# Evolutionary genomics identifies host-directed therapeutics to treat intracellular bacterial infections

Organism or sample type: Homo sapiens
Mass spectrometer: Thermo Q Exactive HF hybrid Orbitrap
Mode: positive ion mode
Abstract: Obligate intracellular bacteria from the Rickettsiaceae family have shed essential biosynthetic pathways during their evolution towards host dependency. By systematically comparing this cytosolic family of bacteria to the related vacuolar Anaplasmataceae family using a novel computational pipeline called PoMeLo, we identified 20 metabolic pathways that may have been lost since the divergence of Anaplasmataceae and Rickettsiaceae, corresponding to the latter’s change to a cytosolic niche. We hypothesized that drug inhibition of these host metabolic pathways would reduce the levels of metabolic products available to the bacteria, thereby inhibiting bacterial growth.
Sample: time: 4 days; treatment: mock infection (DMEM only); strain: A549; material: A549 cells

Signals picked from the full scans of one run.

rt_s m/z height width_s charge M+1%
390 756.6338 2.1e6 4 - -
390 834.6781 2.0e6 5 - -
390 1532.2039 1.8e6 5 1 93
390 1508.1446 1.6e6 5 1 100
390 607.5576 1.6e6 6 - -
390 805.6405 1.4e6 10 - -
390 1488.1336 9.2e5 4 - -
391 1468.9254 5.4e6 6 1 89
391 833.6736 2.4e6 5 - -
391 1548.1946 1.8e6 5 - -
391 917.6820 1.7e6 15 - -
391 848.6926 1.6e6 5 - -
391 747.7255 1.6e6 3 - -
391 1591.1696 1.1e6 6 - -
391 745.3990 8.8e5 4 - -
391 803.6785 8.5e5 5 - -
391 339.2892 4.7e6 10 - -
391 1530.1564 1.4e6 3 1 62
391 1339.0759 1.4e6 6 1 96
391 875.6719 1.3e6 7 - -
391 1514.1185 1.3e6 5 1 94
391 606.5538 7.1e6 6 - -
391 1485.9528 4.6e6 6 1 77
391 1526.1525 3.5e6 7 1 95
391 1520.1594 3.0e6 3 1 34
391 827.6328 1.2e6 3 - -
391 775.5943 1.0e6 6 - -
392 784.5852 6.6e6 5 1 48
392 768.5519 3.3e6 8 - -
392 1470.9322 2.3e6 5 1 39
392 613.5537 1.7e6 9 - -
392 846.6146 1.1e6 2 - -
392 703.5766 9.6e5 9 - -
392 776.5554 8.7e5 2 - -
392 510.5247 3.6e6 5 1 43
392 874.6674 1.8e6 5 - -
392 631.4707 1.6e6 9 - -
392 839.6904 1.6e6 7 - -
392 1208.0021 1.2e6 4 1 85
392 631.5665 1.1e6 6 - -
